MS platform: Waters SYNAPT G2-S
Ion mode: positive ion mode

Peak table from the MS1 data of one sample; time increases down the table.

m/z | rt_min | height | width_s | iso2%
898.782 | 10.36 | 5.2e2 | 28 | -
920.704 | 10.36 | 4.3e2 | 42 | -
719.541 | 10.36 | 3.3e2 | 9 | -
746.564 | 10.36 | 2.6e2 | 19 | -
587.548 | 10.38 | 7.8e2 | 10 | -
598.454 | 10.38 | 3.9e2 | 6 | -
815.592 | 10.38 | 3.7e2 | 14 | -
785.661 | 10.38 | 3.6e2 | 14 | -
468.389 | 10.38 | 3.6e2 | 20 | -
233.079 | 10.38 | 3.4e2 | 12 | -
600.467 | 10.38 | 3.3e2 | 17 | -
291.141 | 10.38 | 3.2e2 | 23 | -
921.744 | 10.38 | 3.0e2 | 6 | -
868.687 | 10.38 | 2.7e2 | 19 | -
451.326 | 10.38 | 2.5e2 | 13 | -
518.888 | 10.40 | 8.6e2 | 4 | -
541.408 | 10.40 | 6.7e2 | 4 | -
603.519 | 10.40 | 5.8e2 | 12 | -
874.784 | 10.40 | 4.8e2 | 21 | -
775.582 | 10.40 | 4.3e2 | 15 | -
787.627 | 10.40 | 4.3e2 | 16 | -
782.731 | 10.40 | 3.3e2 | 8 | -
771.560 | 10.40 | 3.2e2 | 13 | -
383.315 | 10.40 | 3.1e2 | 15 | -
830.686 | 10.40 | 2.9e2 | 14 | -
862.778 | 10.40 | 2.9e2 | 14 | -
820.559 | 10.40 | 2.4e2 | 15 | -
1002.728 | 10.42 | 1.4e3 | 8 | -
538.358 | 10.42 | 9.3e2 | 46 | -
1046.755 | 10.42 | 8.5e2 | 7 | -
801.629 | 10.42 | 5.6e2 | 5 | -
875.576 | 10.42 | 5.2e2 | 10 | -
820.650 | 10.42 | 5.0e2 | 58 | -
761.589 | 10.42 | 4.4e2 | 8 | -
363.310 | 10.42 | 3.5e2 | 67 | -
1194.900 | 10.42 | 3.1e2 | 4 | -
506.185 | 10.42 | 2.5e2 | 6 | -
240.269 | 10.42 | 2.0e2 | 26 | -
705.506 | 10.43 | 1.1e3 | 23 | -
597.953 | 10.43 | 4.2e2 | 10 | -
484.254 | 10.43 | 3.7e2 | 23 | -
658.512 | 10.43 | 3.7e2 | 29 | -
313.186 | 10.43 | 3.1e2 | 44 | -
420.320 | 10.43 | 3.1e2 | 13 | -
871.743 | 10.43 | 2.8e2 | 18 | -
489.296 | 10.43 | 1.9e2 | 10 | -
948.721 | 10.45 | 7.7e2 | 8 | -
483.374 | 10.45 | 5.1e2 | 6 | -
787.618 | 10.45 | 3.4e2 | 12 | -
790.583 | 10.45 | 3.3e2 | 11 | -
846.694 | 10.45 | 3.1e2 | 7 | -
838.659 | 10.45 | 3.0e2 | 11 | -
841.715 | 10.45 | 2.3e2 | 15 | -
719.532 | 10.47 | 5.2e2 | 8 | -
482.404 | 10.47 | 3.6e2 | 7 | -
816.710 | 10.47 | 3.3e2 | 16 | -
325.212 | 10.47 | 3.2e2 | 18 | -
760.597 | 10.47 | 2.6e2 | 13 | -
894.702 | 10.47 | 2.1e2 | 11 | -
612.555 | 10.48 | 1.6e3 | 6 | -
904.690 | 10.48 | 1.2e3 | 9 | -
860.677 | 10.48 | 5.6e2 | 10 | -
684.577 | 10.48 | 4.3e2 | 11 | -
775.615 | 10.48 | 4.2e2 | 16 | -
867.670 | 10.48 | 4.1e2 | 10 | -
121.040 | 10.48 | 3.3e2 | 29 | -
351.099 | 10.48 | 3.0e2 | 12 | -
732.586 | 10.48 | 2.2e2 | 8 | -
788.892 | 10.48 | 1.8e2 | 6 | -
413.265 | 10.51 | 1.7e3 | 7 | -
829.666 | 10.51 | 1.1e3 | 17 | -
471.282 | 10.51 | 9.8e2 | 7 | -
808.735 | 10.51 | 9.6e2 | 9 | -
860.663 | 10.51 | 9.1e2 | 5 | -
871.705 | 10.51 | 5.8e2 | 23 | -
787.678 | 10.51 | 5.7e2 | 26 | -
799.679 | 10.51 | 5.4e2 | 32 | -
187.127 | 10.51 | 5.0e2 | 120 | -
215.126 | 10.51 | 4.8e2 | 84 | -
761.606 | 10.51 | 4.3e2 | 17 | -
275.165 | 10.51 | 4.1e2 | 10 | -
875.787 | 10.51 | 3.6e2 | 21 | -
337.104 | 10.51 | 3.6e2 | 40 | -
875.694 | 10.51 | 3.1e2 | 8 | -
521.455 | 10.51 | 3.0e2 | 9 | -
795.602 | 10.51 | 2.9e2 | 15 | -
677.473 | 10.51 | 2.8e2 | 14 | -
430.244 | 10.51 | 2.8e2 | 9 | -
639.489 | 10.51 | 2.7e2 | 19 | -
719.522 | 10.53 | 1.1e3 | 11 | -
935.605 | 10.53 | 5.2e2 | 12 | -
814.690 | 10.53 | 3.5e2 | 19 | -
870.695 | 10.53 | 3.1e2 | 9 | -
850.781 | 10.53 | 2.6e2 | 7 | -
789.606 | 10.53 | 2.2e2 | 14 | -
772.614 | 10.55 | 1.3e3 | 3 | -
698.592 | 10.55 | 4.2e2 | 33 | -
706.512 | 10.55 | 4.1e2 | 11 | -
704.549 | 10.55 | 4.0e2 | 10 | -
506.322 | 10.55 | 3.7e2 | 12 | -
